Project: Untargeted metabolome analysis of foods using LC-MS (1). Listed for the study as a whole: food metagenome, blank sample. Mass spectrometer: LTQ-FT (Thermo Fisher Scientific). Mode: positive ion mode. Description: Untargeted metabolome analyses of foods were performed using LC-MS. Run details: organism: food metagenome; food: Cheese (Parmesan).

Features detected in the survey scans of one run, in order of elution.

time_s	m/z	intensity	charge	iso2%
2784	1216.678	6.9e5	2	-
2784	719.990	6.3e5	1	-
2784	1008.779	5.6e5	2	-
2784	1008.529	5.2e5	2	-
2784	983.304	4.8e5	2	-
2784	1086.597	4.7e5	-	-
2784	994.530	4.2e5	-	-
2784	1229.114	3.5e5	2	-
2784	1380.969	3.5e5	-	-
2784	973.538	2.9e5	-	-
2786	778.103	1.4e6	-	-
2786	814.198	1.3e6	2	-
2786	1166.153	1.3e6	-	-
2786	778.438	9.6e5	-	-
2786	652.360	7.7e5	-	-
2786	1081.166	7.3e5	-	-
2786	946.268	6.3e5	2	-
2786	763.597	6.2e5	2	-
2786	690.529	6.2e5	-	-
2786	777.769	3.9e5	-	-
2786	998.526	2.8e5	-	-
2786	561.631	2.6e5	-	-
2787	1145.147	1.4e6	-	-
2787	933.925	1.4e6	-	-
2787	651.558	1.3e6	-	-
2787	652.160	1.2e6	-	-
2787	1175.423	1.2e6	2	-
2787	946.647	1.2e6	-	-
2787	957.276	9.1e5	-	-
2787	1085.261	8.6e5	3	-
2787	841.574	7.5e5	-	-
2787	933.123	6.4e5	-	-
2787	613.799	5.6e5	-	-
2787	838.814	5.6e5	-	-
2787	1235.478	5.3e5	-	-
2787	789.170	5.2e5	-	-
2787	1144.394	4.8e5	-	-
2787	1258.461	4.3e5	-	-
2787	1051.692	4.2e5	-	-
2787	552.425	4.2e5	-	-
2787	841.123	2.9e5	3	-
2787	424.945	2.7e5	-	-
2789	1153.667	1.4e6	2	-
2789	940.341	1.3e6	-	-
2789	769.612	1.2e6	-	-
2789	881.964	1.1e6	3	-
2789	769.445	1.1e6	3	-
2789	1322.695	9.1e5	-	-
2789	1261.363	8.9e5	3	-
2789	946.396	8.1e5	2	-
2789	1094.601	7.5e5	-	-
2789	784.117	7.5e5	2	-
2789	853.152	7.0e5	3	-
2789	1057.955	6.9e5	-	-
2789	1257.470	6.8e5	2	-
2789	1005.975	6.1e5	-	-
2789	946.523	6.0e5	-	-
2789	1153.414	5.3e5	-	-
2789	783.951	5.2e5	3	-
2789	1093.602	5.0e5	-	-
2789	1411.762	4.9e5	2	-
2789	1322.445	4.4e5	2	-
2789	881.797	4.2e5	-	-
2789	1166.579	4.2e5	2	-
2789	1051.553	4.0e5	-	-
2789	1051.979	3.9e5	-	-
2789	851.246	3.9e5	-	-
2789	920.108	3.7e5	-	-
2789	851.134	3.4e5	-	-
2789	838.647	3.3e5	3	-
2789	947.019	3.1e5	-	-
2789	940.692	3.0e5	-	-
2791	1058.957	1.5e6	-	-
2791	1094.314	1.4e6	-	-
2791	1093.743	1.4e6	1	-
2791	941.512	1.3e6	3	-
2791	1154.415	1.1e6	-	-
2791	853.319	1.1e6	2	-
2791	1257.720	9.6e5	2	-
2791	769.945	8.3e5	-	-
2791	957.402	8.0e5	-	-
2791	1271.283	7.7e5	-	-
2791	1275.865	6.7e5	3	-
2791	1023.725	6.1e5	-	-
2791	841.353	6.0e5	-	-
2791	1323.198	5.6e5	-	-
2791	1261.196	5.4e5	-	-
2791	957.527	4.4e5	-	-
2791	1175.177	4.4e5	-	-
2791	957.153	4.1e5	2	-
2791	1279.389	3.5e5	-	-
2791	1023.677	3.4e5	-	-
2791	957.902	3.2e5	-	-
2791	394.592	3.1e5	-	-
2791	841.243	2.8e5	-	-
2793	922.933	1.2e6	-	-
2793	908.346	1.1e6	-	-
2793	1059.068	9.7e5	3	-
2793	1271.080	7.0e5	-	-
2793	908.060	6.2e5	-	-
2793	1235.682	4.4e5	-	-
2793	1270.684	4.3e5	1	-
2793	1128.336	4.3e5	-	-
2793	1275.697	4.0e5	3	-
2793	841.683	3.9e5	-	-
2793	1051.838	3.7e5	-	-
2793	1051.265	3.6e5	-	-
2793	1277.033	3.1e5	-	-
2793	341.272	2.9e5	-	-
2794	1094.457	1.4e6	-	-
2794	908.202	8.6e5	-	-
2794	997.535	7.6e5	-	-
2794	1278.978	6.3e5	-	-
2794	1271.486	5.4e5	-	-
2794	851.020	3.0e5	-	-
2796	1270.880	6.9e5	1	-
2796	1276.866	5.7e5	-	-
2796	908.489	5.4e5	-	-
2796	1302.708	5.4e5	-	-
2796	1302.907	4.8e5	-	-
2796	1246.669	3.9e5	-	-
2796	1128.479	3.6e5	-	-
2796	934.501	3.4e5	-	-
2796	1246.916	3.4e5	-	-
2796	1128.906	2.8e5	-	-
2796	1316.393	2.7e5	3	-
2798	1085.308	9.1e5	-	-
2798	1096.614	8.0e5	2	-
2798	1085.741	7.4e5	-	-
2798	997.735	6.7e5	-	-
2798	1085.155	6.2e5	-	-
2798	1303.108	5.5e5	-	-
2798	1168.121	4.5e5	-	-
2798	1265.693	4.2e5	3	-
2798	908.632	4.1e5	-	-
2798	1107.705	3.4e5	-	-
2798	394.580	3.0e5	-	-
2798	1316.561	2.9e5	-	-
2798	1316.227	2.6e5	2	-
2799	549.561	1.2e6	-	-
2799	1085.454	9.7e5	-	-
2799	741.432	8.5e5	1	-
2799	1085.171	6.9e5	-	-
2799	997.935	5.4e5	-	-
2799	1128.623	5.3e5	-	-
2799	950.024	4.0e5	-	-
2799	1122.072	3.9e5	3	-
2799	1085.887	3.8e5	-	-
2799	949.897	3.5e5	-	-
2799	949.774	3.5e5	-	-
2799	1107.478	2.7e5	-	-
2801	997.335	7.6e5	-	-
2801	1122.087	6.9e5	-	-
2801	1085.024	5.7e5	-	-
2801	738.406	5.5e5	2	-
2801	810.443	4.2e5	3	-
2801	948.670	4.1e5	-	-
2801	949.647	3.9e5	2	-
2801	1002.054	3.8e5	-	-
2801	738.154	3.7e5	-	-
2801	1120.788	3.5e5	-	-
2801	1027.977	3.5e5	-	-
2801	1073.340	3.2e5	-	-
2801	998.139	3.2e5	-	-
2801	1120.968	3.1e5	-	-
2801	1246.414	3.0e5	-	-
2801	1246.170	3.0e5	-	-
2801	243.920	2.8e5	-	-
2803	738.656	6.1e5	-	-
2803	948.749	5.0e5	-	-
2803	961.930	4.6e5	-	-
2803	1027.725	4.4e5	-	-
2803	1265.861	3.9e5	3	-
2803	1266.366	3.8e5	-	-
2803	962.074	3.7e5	-	-
2803	1044.398	3.6e5	-	-
2803	961.789	3.6e5	-	-
2803	589.672	3.3e5	-	-
2803	922.001	3.1e5	-	-
2804	1144.631	1.2e6	-	-
2804	1144.774	1.1e6	-	-
2804	1144.488	8.5e5	-	-
2804	1145.060	8.4e5	-	-
2804	1144.345	5.8e5	1	-
2804	963.905	5.2e5	-	-
2804	1139.069	5.1e5	-	-
2804	583.323	4.3e5	2	-
2804	1369.858	3.6e5	-	-
2804	1116.149	3.5e5	-	-
2804	948.592	3.4e5	-	-
2804	1391.977	3.2e5	-	-
2804	552.399	3.2e5	-	-
2804	394.574	3.1e5	-	-
2804	424.925	2.9e5	-	-
2804	1226.821	2.8e5	-	-
2806	1046.398	1.5e6	1	-
2806	1046.999	1.2e6	-	-
2806	1335.405	1.1e6	-	-
2806	1144.917	1.0e6	-	-
2806	1335.071	9.8e5	2	-
